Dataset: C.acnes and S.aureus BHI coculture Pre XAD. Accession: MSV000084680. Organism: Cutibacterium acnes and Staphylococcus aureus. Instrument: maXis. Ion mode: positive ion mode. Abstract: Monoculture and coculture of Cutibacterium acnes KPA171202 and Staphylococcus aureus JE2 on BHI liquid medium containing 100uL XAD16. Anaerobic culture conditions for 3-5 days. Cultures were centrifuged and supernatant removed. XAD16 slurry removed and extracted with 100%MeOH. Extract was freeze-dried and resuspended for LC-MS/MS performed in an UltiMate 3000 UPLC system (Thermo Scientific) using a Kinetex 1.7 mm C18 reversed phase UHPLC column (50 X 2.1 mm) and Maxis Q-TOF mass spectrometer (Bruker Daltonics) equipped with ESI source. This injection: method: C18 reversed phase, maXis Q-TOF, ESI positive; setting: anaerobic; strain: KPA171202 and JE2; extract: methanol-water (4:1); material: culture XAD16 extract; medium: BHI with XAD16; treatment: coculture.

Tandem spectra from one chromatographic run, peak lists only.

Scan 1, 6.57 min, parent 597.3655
117.0903 12
124.0795 11
133.0865 100
147.1031 14
168.1084 17
173.0958 18
177.1117 55
183.1505 19
191.1271 21
199.0970 22
211.1434 16
283.1756 17
284.1285 12
435.2410 10

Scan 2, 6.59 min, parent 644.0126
131.0712 18
133.0862 100
170.0590 17
173.1160 17
177.1124 38
199.0931 21
205.1411 18
229.1551 18
244.1317 23
419.2116 17
421.2437 19
433.2363 19
641.2213 18
644.0198 19

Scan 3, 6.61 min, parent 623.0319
133.0823 7
331.9551 11
351.9603 9
353.9556 8
393.9706 20
413.9776 15
415.9736 15
455.9847 17
475.9940 27
477.9902 39
540.0024 100
541.0077 16
558.0149 38
623.0315 90

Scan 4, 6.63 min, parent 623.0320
133.0856 7
289.9435 6
331.9543 12
351.9560 7
393.9712 18
413.9800 11
415.9728 15
455.9883 18
475.9928 20
477.9890 35
540.0073 91
541.0087 11
558.0178 31
623.0317 100

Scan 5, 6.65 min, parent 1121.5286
229.1587 7
230.1131 13
245.1150 8
337.2230 11
344.1781 7
365.2218 8
366.2214 6
594.3229 10
764.3098 6
1008.4915 6
1104.4865 8
1105.4600 8
1105.5209 10
1121.5288 100

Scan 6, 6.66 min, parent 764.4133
129.1010 20
133.0858 73
147.1054 20
176.0376 58
177.1133 100
195.1127 18
201.1226 29
219.0805 27
229.1207 29
247.0748 50
264.1010 28
357.1210 34
375.1276 21
490.1666 31

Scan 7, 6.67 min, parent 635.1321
129.0919 16
131.0679 9
133.0852 100
134.0874 10
147.1014 10
166.0909 9
173.1078 12
175.1074 9
177.1122 67
191.1253 17
199.0923 11
221.1360 17
283.1670 12
451.2471 9

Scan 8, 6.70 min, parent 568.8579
131.0880 18
133.0857 100
173.1188 17
177.1114 72
180.1051 18
186.1223 93
201.1225 27
214.1178 20
284.1238 49
312.1540 33
330.1648 19
369.2134 30
397.2066 34
398.2094 16

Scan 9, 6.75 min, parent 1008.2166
245.1176 34
247.0747 44
274.0909 40
292.1018 21
344.1795 16
375.1312 43
490.1583 100
491.1639 34
575.2515 19
583.3188 18
603.2479 50
604.2458 32
605.2462 19
716.3357 24

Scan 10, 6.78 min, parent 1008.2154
176.0360 20
219.0814 18
245.1120 22
247.0738 20
274.0925 58
292.0995 25
472.1465 24
490.1602 100
491.1617 22
575.2493 17
603.2432 52
604.2368 19
716.3290 22
1008.2048 28

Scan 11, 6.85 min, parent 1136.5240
284.1249 42
397.2104 44
398.2057 20
496.2818 46
527.2177 17
610.3198 33
625.3317 28
709.3879 30
825.4401 76
826.4384 29
923.4142 95
924.4095 55
1038.5363 17
1136.5227 100

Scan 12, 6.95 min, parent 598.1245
102.0684 20
129.0899 14
131.0877 13
133.0864 100
146.0932 17
147.1012 23
153.1011 13
168.1076 11
177.1123 64
180.1064 15
191.1256 17
221.1391 19
235.1523 17
310.1271 10

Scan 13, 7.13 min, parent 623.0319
133.0866 10
331.9547 12
351.9608 7
393.9718 23
413.9779 17
415.9737 11
455.9854 18
457.9848 7
475.9936 20
477.9908 32
540.0078 100
541.0084 12
558.0170 33
623.0317 95

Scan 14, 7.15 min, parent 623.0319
133.0858 11
177.1124 7
331.9547 10
351.9603 7
393.9710 22
413.9777 12
415.9736 12
455.9878 21
475.9936 20
477.9898 37
540.0068 100
541.0092 12
558.0177 31
623.0324 95

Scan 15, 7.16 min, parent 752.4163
129.1003 39
133.0856 90
177.1120 70
191.1279 32
200.1015 40
201.1241 68
229.1181 48
231.0813 100
244.0940 60
248.1062 33
298.1033 38
359.1385 55
456.1537 37
474.1663 85

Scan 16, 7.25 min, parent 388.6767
136.0748 71
137.0784 8
157.0975 7
159.0773 28
185.0904 11
197.1281 91
198.1318 7
203.1029 100
204.1075 11
225.1214 14
233.1290 10
294.1487 9
340.1525 7
383.1898 6

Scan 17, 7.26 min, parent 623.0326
133.0862 9
289.9437 6
331.9536 9
351.9581 8
393.9719 19
413.9772 11
415.9717 12
455.9877 18
475.9946 21
477.9889 34
540.0070 100
541.0087 9
558.0162 31
623.0311 91

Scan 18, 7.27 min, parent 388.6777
106.0520 8
119.0495 5
136.0754 48
141.0657 7
159.0772 25
185.0935 8
197.1292 77
198.1329 9
203.1035 100
204.1069 6
225.1228 20
340.1489 11
366.1677 8
383.1870 9

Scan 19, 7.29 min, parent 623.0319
133.0867 10
289.9421 6
331.9536 12
351.9599 7
393.9718 21
413.9751 16
415.9738 14
455.9862 17
475.9944 21
477.9887 34
540.0062 100
541.0057 11
558.0172 31
623.0315 96

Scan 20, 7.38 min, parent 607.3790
117.0932 14
129.0905 27
133.0868 100
147.1034 26
175.1066 15
177.1111 63
178.1172 16
191.1260 22
199.0916 20
205.1461 19
221.1389 13
239.1538 12
249.1684 12
509.2996 12

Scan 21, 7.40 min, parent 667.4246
101.0579 22
131.0900 23
133.0860 100
138.0961 22
147.1030 30
153.0995 30
161.1137 21
177.1105 97
191.1267 58
199.0928 29
203.1035 33
209.1292 22
221.1398 21
567.3359 25

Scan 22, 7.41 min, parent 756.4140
103.0769 21
129.0919 21
131.0712 17
133.0864 92
147.1024 48
175.1135 23
176.0373 24
177.1130 100
191.1267 32
229.1185 20
235.1539 29
473.2732 84
474.2773 34
490.1555 21

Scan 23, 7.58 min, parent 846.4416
119.0858 39
120.0888 2
135.0796 18
147.0659 3
281.1387 12
282.1407 3
415.2112 36
416.2124 10
437.1938 100
438.1991 3

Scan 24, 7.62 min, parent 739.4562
133.0857 65
147.1019 28
176.0384 38
177.1112 42
191.1291 17
205.1405 18
247.0748 87
326.1468 27
332.1650 47
360.1569 60
361.1620 18
437.1922 100
438.1949 38
473.2750 18

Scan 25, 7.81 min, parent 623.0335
289.9424 7
331.9550 13
351.9589 10
393.9710 25
413.9787 18
415.9738 15
455.9880 24
457.9852 7
475.9944 22
477.9905 40
540.0065 100
541.0101 10
558.0164 35
623.0320 100

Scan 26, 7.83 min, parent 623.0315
289.9462 7
331.9534 12
351.9607 8
393.9712 20
395.9683 6
413.9759 13
415.9720 14
455.9882 17
475.9926 24
477.9895 40
540.0051 99
541.0084 13
558.0165 35
623.0319 100

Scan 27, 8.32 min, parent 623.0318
289.9412 7
331.9525 13
351.9614 11
393.9705 24
413.9774 13
415.9735 18
455.9882 22
457.9818 7
475.9940 23
477.9897 36
540.0057 100
541.0061 11
558.0166 33
623.0314 94

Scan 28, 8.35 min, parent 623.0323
289.9441 8
331.9550 15
351.9600 10
393.9708 22
413.9773 13
415.9727 14
455.9866 19
457.9822 7
475.9957 22
477.9905 41
540.0064 100
541.0075 14
558.0165 34
623.0318 89

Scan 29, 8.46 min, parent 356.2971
119.0547 12
119.0853 14
136.1139 15
137.0945 11
149.0595 14
164.1032 12
182.1180 100
183.1039 12
183.1243 24
196.1358 16
200.1303 82
224.1321 34
312.2526 15
313.2552 12

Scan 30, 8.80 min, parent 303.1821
123.0131 6
136.0913 10
155.0178 20
159.1149 6
162.0423 6
171.0137 100
172.0163 12
179.1156 7
183.1102 6
189.0218 6
203.0931 8
210.1229 6
219.0858 8
237.0926 13

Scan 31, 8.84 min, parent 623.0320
289.9430 7
331.9527 13
351.9608 10
353.9559 7
393.9706 27
413.9776 15
415.9695 10
455.9879 20
475.9928 24
477.9880 36
540.0057 100
541.0093 11
558.0163 37
623.0316 89

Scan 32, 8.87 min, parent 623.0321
289.9432 8
331.9557 11
351.9626 9
353.9542 7
393.9702 26
413.9770 17
415.9727 15
455.9863 21
475.9939 26
477.9890 41
540.0060 90
541.0086 13
558.0156 38
623.0317 100

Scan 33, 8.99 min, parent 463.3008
133.1004 5
162.1315 6
170.0645 5
227.0334 7
230.1029 5
301.1401 5
303.0216 5
337.1710 6
402.2553 6
404.2704 5
418.1848 6
419.1891 7
461.3095 5
463.3006 100

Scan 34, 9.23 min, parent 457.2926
121.0342 7
129.1038 6
136.0740 6
137.0776 7
151.1503 6
169.0897 9
171.0671 6
201.0966 6
256.2631 7
266.1302 10
342.1195 8
350.2585 7
359.2527 6
457.2937 100

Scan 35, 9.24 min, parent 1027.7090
117.0872 6
227.0285 6
233.1812 8
245.1368 6
378.1111 6
425.2326 6
475.2356 5
827.4438 7
1027.7070 100

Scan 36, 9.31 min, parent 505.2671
123.1149 13
124.1107 38
136.0529 100
137.0530 6
138.0496 19
162.0657 7
185.0645 5
189.0874 4
199.0901 4
218.1304 9
276.1523 6
294.1649 6
461.2732 7
485.3151 5

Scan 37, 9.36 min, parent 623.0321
289.9435 6
331.9547 9
351.9603 8
393.9704 22
413.9774 16
415.9743 16
455.9878 20
457.9851 7
475.9958 24
477.9898 41
540.0058 100
541.0093 11
558.0175 36
623.0312 99

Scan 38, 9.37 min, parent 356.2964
111.0653 43
115.0564 100
117.0387 44
119.0517 99
125.0768 43
133.0681 61
149.0629 76
152.0807 45
179.1226 42
242.1226 47
272.9595 42
294.1835 51
303.1823 42
310.1113 52

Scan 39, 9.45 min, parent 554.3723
117.0920 26
175.1341 13
186.1273 15
229.1605 9
299.0619 10
313.2007 24
331.2102 15
389.2496 36
447.2906 28
448.2893 12
497.2863 15
505.3377 13
551.6176 13
554.3693 100

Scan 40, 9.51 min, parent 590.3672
132.1011 11
216.1364 12
234.1466 52
244.1306 15
280.1535 59
310.3088 18
418.2146 13
478.2460 12
530.3484 47
531.3507 22
587.5503 66
588.3654 19
588.5513 44
590.3649 100

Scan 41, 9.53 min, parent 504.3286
197.0770 10
208.1360 19
236.1285 19
237.1302 10
249.1124 15
254.1376 34
332.1851 23
392.2022 21
444.3097 22
445.3121 9
461.2784 11
485.3076 16
502.3279 11
504.3323 100

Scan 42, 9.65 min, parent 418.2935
99.0796 6
118.0899 6
133.1086 6
176.0765 6
178.1240 7
206.1127 6
280.1729 6
291.1636 12
306.1680 29
336.2213 13
361.2694 7
374.3044 6
381.2854 22
418.2917 100

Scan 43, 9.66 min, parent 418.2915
132.0839 6
135.0442 6
151.0741 8
172.0768 5
208.0937 6
209.1381 4
233.0994 4
291.1735 11
304.1537 6
306.1686 15
336.2343 10
381.2887 16
382.2839 6
418.2899 100

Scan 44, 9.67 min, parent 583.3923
175.1335 14
255.1609 9
281.1452 9
325.2165 14
326.2182 9
335.1939 16
371.2367 10
421.2537 22
447.2936 30
497.3599 10
505.3412 13
521.3953 17
558.0161 34
583.3932 100

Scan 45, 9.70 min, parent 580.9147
117.0923 89
175.1307 89
233.1729 85
255.1568 34
313.1960 40
331.2139 65
389.2512 100
409.2643 30
447.2967 87
448.2989 37
505.3332 72
506.3362 31
521.4007 35
563.3707 36

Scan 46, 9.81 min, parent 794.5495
132.1015 33
136.0614 7
439.2037 23
495.2627 80
496.2712 21
551.3278 88
552.3307 32
553.3350 12
607.3931 100
608.3949 45
609.3864 14
663.4478 58
664.4566 29
665.4619 10

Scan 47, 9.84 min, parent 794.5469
132.1019 17
136.0584 6
439.2040 10
495.2675 65
496.2667 27
551.3279 100
552.3326 40
553.3425 8
607.3892 96
608.3931 32
609.4028 6
663.4531 80
664.4553 26
665.4624 11

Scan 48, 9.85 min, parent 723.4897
439.2039 9
440.2064 3
495.2653 46
496.2684 16
497.2716 4
551.3288 46
552.3306 16
553.3317 3
607.3902 32
608.3945 13
663.4491 14
664.4565 7
685.4346 100
686.4384 26

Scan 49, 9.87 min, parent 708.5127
149.1328 4
244.1398 7
439.2015 18
440.2049 8
495.2664 82
496.2670 33
551.3278 100
552.3339 29
553.3316 9
607.3896 65
608.3968 19
609.3845 7
663.4504 32
664.4534 21

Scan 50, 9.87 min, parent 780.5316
116.0696 7
118.0855 24
122.0975 8
439.1993 14
495.2657 65
496.2701 14
551.3321 90
552.3354 29
607.3909 100
608.3994 33
609.4021 9
663.4555 52
664.4621 26
665.4634 9

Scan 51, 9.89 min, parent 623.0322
289.9425 5
331.9532 10
351.9603 8
393.9706 21
413.9779 12
415.9731 13
455.9891 22
457.9828 5
475.9937 24
477.9896 37
540.0065 93
541.0084 12
558.0166 32
623.0326 100

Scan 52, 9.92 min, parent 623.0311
289.9438 7
331.9540 10
351.9603 9
393.9709 24
413.9773 16
415.9745 13
455.9890 20
457.9858 6
475.9924 22
477.9898 41
540.0060 93
541.0085 12
558.0174 31
623.0318 100

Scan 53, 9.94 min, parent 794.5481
132.1016 18
439.2025 8
495.2658 82
496.2705 22
497.2745 4
551.3282 100
552.3328 36
553.3358 9
607.3900 100
608.3932 41
609.3970 11
663.4528 62
664.4570 28
665.4594 7

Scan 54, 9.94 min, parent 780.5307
116.0715 8
118.0862 14
439.2045 9
495.2641 69
496.2719 22
497.2774 6
551.3286 100
552.3314 33
607.3895 80
608.3932 39
609.3942 7
663.4512 65
664.4567 32
665.4562 10

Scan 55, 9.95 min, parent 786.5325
105.0715 3
123.0915 3
124.0873 100
125.0831 27
495.2671 14
496.2689 7
551.3316 16
552.3307 9
553.3350 3
607.3893 16
608.3969 6
609.3994 3
663.4514 8
664.4601 5

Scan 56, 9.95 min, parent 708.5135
383.1380 6
439.2031 20
440.1886 4
495.2669 100
496.2686 28
497.2706 5
551.3270 94
552.3279 40
553.3411 8
607.3915 65
608.3955 32
609.3972 9
663.4531 49
664.4565 20

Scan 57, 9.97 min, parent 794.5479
132.1022 20
439.2010 6
495.2648 60
496.2673 20
497.2748 3
551.3276 94
552.3304 32
553.3329 8
607.3901 100
608.3943 36
609.3987 9
663.4537 60
664.4555 27
665.4611 8

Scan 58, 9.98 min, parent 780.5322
116.0704 8
118.0871 17
439.2030 12
495.2648 82
496.2697 27
551.3284 100
552.3308 32
553.3357 7
607.3906 86
608.3925 42
609.3953 10
663.4515 60
664.4564 35
665.4581 8

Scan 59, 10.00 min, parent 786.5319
123.0925 4
124.0869 100
125.0832 32
126.0904 3
128.0728 2
495.2647 22
496.2705 9
551.3311 25
552.3331 9
607.3915 19
608.3984 8
609.3950 3
663.4523 13
664.4590 6

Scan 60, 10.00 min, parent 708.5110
244.1323 8
439.2018 17
440.2069 6
495.2661 100
496.2728 28
551.3290 96
552.3322 25
553.3270 9
607.3911 79
608.3945 35
609.3989 6
663.4539 40
664.4529 17
665.4601 5

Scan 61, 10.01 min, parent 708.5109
439.2016 24
440.1997 9
495.2641 100
496.2688 34
497.2725 4
551.3293 79
552.3266 32
553.3331 6
607.3912 68
608.3947 21
609.4011 4
663.4495 39
664.4536 14
708.5012 5

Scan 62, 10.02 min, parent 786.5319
124.0868 100
125.0835 33
126.0833 3
439.2048 4
495.2657 17
496.2690 7
551.3266 20
552.3332 9
553.3297 3
607.3917 17
608.3929 7
663.4567 12
664.4526 5
665.4572 4

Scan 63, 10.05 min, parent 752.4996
439.1978 23
495.2648 71
496.2668 14
551.3279 100
552.3323 39
553.3342 6
607.3889 77
608.3934 43
609.3936 7
663.4499 34
664.4554 14
665.4774 12
685.4383 14
686.4424 13

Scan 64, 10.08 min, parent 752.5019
439.1995 15
495.2634 100
496.2713 18
551.3272 98
552.3265 38
553.3412 8
607.3885 88
608.3915 31
609.4007 7
663.4493 54
664.4576 14
665.4472 7
685.4376 17
686.4434 7

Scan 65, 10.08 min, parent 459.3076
98.0920 2
121.0617 2
121.1012 2
123.0817 2
172.0450 2
172.1150 2
183.0180 2
227.0254 2
243.1332 2
344.0808 2
401.2082 2
441.2942 2
457.3478 37
459.3092 100

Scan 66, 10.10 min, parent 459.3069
149.1296 2
165.0809 2
255.1749 3
344.1078 2
359.2967 2
457.3481 46
459.3078 100

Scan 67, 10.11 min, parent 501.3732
135.1240 7
153.0943 5
173.9839 5
250.0173 6
266.1122 6
273.1727 5
293.2120 5
324.1353 5
371.1914 6
461.2735 10
499.3068 7
501.3768 100

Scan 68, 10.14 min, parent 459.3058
101.0577 4
123.0799 4
153.0514 4
193.0164 4
224.0980 5
249.0784 4
257.1846 4
328.1515 4
457.3451 42
459.3086 100

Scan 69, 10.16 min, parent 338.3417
101.0781 5
128.1401 4
135.1180 5
149.1369 5
152.1089 4
164.1067 5
169.0375 5
181.1390 7
184.0793 4
195.0892 8
224.1292 100
225.1313 26
336.2561 49
338.3413 4

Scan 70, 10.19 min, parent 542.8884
157.1227 100
215.1626 37
225.1228 16
256.2651 27
264.1192 17
311.2942 23
370.2625 16
371.2420 23
411.2614 20
429.2762 20
469.3054 21
482.3929 36
505.3193 17
540.5373 23

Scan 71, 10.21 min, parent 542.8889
117.0904 31
156.0629 34
157.1212 100
215.1655 64
256.2592 35
264.1293 31
331.2072 25
370.2569 31
371.2450 32
411.2678 24
429.2793 29
482.3870 36
540.2691 22
540.5362 59

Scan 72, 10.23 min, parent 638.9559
115.0748 43
117.0929 70
175.1316 69
233.1733 38
280.1537 100
298.1649 42
331.2080 33
389.2502 90
447.2951 53
448.2909 38
477.3190 25
505.3279 47
563.3755 49
621.4137 26

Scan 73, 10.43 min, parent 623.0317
289.9436 7
331.9536 11
351.9606 9
393.9706 22
413.9771 14
415.9743 15
455.9879 17
457.9828 5
475.9949 20
477.9911 36
540.0072 100
541.0107 10
558.0169 30
623.0327 92

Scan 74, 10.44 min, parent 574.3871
157.1218 18
197.0761 2
229.1533 3
241.0729 5
265.1479 3
295.1851 2
353.2317 3
371.2435 4
429.2838 6
447.2968 4
473.2830 3
505.3427 3
553.3679 6
574.3871 100

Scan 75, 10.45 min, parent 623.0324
331.9532 10
351.9591 8
353.9546 5
393.9713 17
413.9775 13
415.9729 13
455.9883 21
457.9852 6
475.9924 19
477.9901 37
540.0068 95
541.0093 9
558.0186 31
623.0320 100

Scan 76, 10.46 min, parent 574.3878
115.0782 2
157.1214 12
158.1251 4
191.0959 2
215.1639 2
353.2363 2
371.2376 3
417.2188 2
429.2870 5
487.3195 5
529.3486 2
546.3878 2
571.4761 3
574.3885 100

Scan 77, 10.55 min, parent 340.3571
102.0938 5
116.1058 3
134.0999 6
135.1003 4
180.1315 3
211.1418 4
221.1611 3
266.1975 3
294.1801 3
296.1799 3
321.3211 3
323.2402 2
338.2838 46
340.3585 100

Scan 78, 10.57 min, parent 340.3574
123.1226 5
134.0983 10
146.0251 4
181.1183 5
187.1132 5
196.1157 4
199.1057 4
228.2336 7
267.1987 5
283.1064 4
294.1683 5
298.1558 4
338.2836 57
340.3599 100

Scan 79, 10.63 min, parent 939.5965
353.0924 3
415.1748 3
416.1762 6
472.2455 5
527.2927 4
527.3199 4
528.3103 4
638.3225 4
693.3660 2
939.5941 100

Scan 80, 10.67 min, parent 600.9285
109.1004 14
157.1220 100
215.1623 37
233.1704 19
235.1569 11
246.1410 10
277.1403 9
331.2497 9
371.2392 16
425.3416 9
429.2837 25
487.3221 10
502.3586 9
563.3716 15

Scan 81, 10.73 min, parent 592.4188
157.1236 100
211.0563 18
213.0773 38
215.1637 14
233.1731 24
309.3228 16
310.3129 72
327.3347 35
328.3481 15
371.2401 21
479.2675 16
481.2791 25
487.3347 22
589.5596 15

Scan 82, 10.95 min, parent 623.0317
331.9534 11
351.9622 9
393.9688 26
413.9759 13
415.9726 15
455.9882 15
457.9802 7
475.9950 22
477.9884 37
478.9880 6
540.0054 96
541.0073 15
558.0151 31
623.0319 100

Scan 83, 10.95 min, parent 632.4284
97.1038 7
157.1231 45
158.1263 13
206.1344 10
216.1674 9
233.1812 7
238.0455 6
320.1808 7
331.2149 11
371.2390 9
411.2663 7
429.2851 9
586.3963 8
632.4305 100

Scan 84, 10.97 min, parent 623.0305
289.9449 9
331.9542 12
351.9596 13
393.9710 18
413.9737 15
415.9705 15
455.9852 17
475.9934 27
477.9889 45
478.9861 7
540.0045 98
541.0063 12
558.0151 29
623.0300 100

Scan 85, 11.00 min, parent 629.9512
115.0764 37
157.1225 100
158.1259 19
175.1339 18
177.1163 14
206.1408 23
215.1631 33
233.1754 24
273.2041 15
371.2332 14
429.2817 23
487.3224 15
527.3502 11
603.4008 14

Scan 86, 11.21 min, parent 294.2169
107.0896 9
125.0727 23
134.0976 10
135.1000 13
137.0684 26
151.1340 8
193.1370 8
221.1651 36
237.1221 17
247.1427 50
248.1429 17
249.1614 100
250.1624 17
294.2144 38

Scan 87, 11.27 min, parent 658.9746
115.0746 23
157.1219 100
164.0841 14
175.1337 14
177.1180 28
215.1646 28
274.2043 24
295.1835 29
313.1651 15
331.2480 15
353.2224 21
371.2408 47
429.2784 33
618.9662 14

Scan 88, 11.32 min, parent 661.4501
115.0780 2
117.0917 3
157.1235 13
206.1380 3
215.1649 4
331.2489 2
371.2383 4
372.2472 2
429.2864 3
469.3183 2
487.3185 2
659.4390 2
659.5103 4
661.4515 100

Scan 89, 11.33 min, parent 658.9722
115.0768 34
157.1218 100
158.1264 9
177.1189 14
206.1439 12
215.1629 36
216.1677 12
233.1808 16
235.1627 11
371.2443 10
429.2854 10
487.3300 12
527.3461 10
545.3622 13

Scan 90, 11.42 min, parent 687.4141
183.1492 6
193.0815 5
299.0586 12
355.0719 7
357.0636 8
364.2322 5
671.2752 8
683.6282 5
685.4365 28
687.4156 100

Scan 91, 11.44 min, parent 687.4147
115.0745 6
121.1049 5
224.0688 5
285.0108 9
299.0694 8
310.3280 5
399.1389 7
457.2888 5
464.2177 5
488.2605 5
576.3429 6
646.3619 7
685.4249 35
687.4194 100
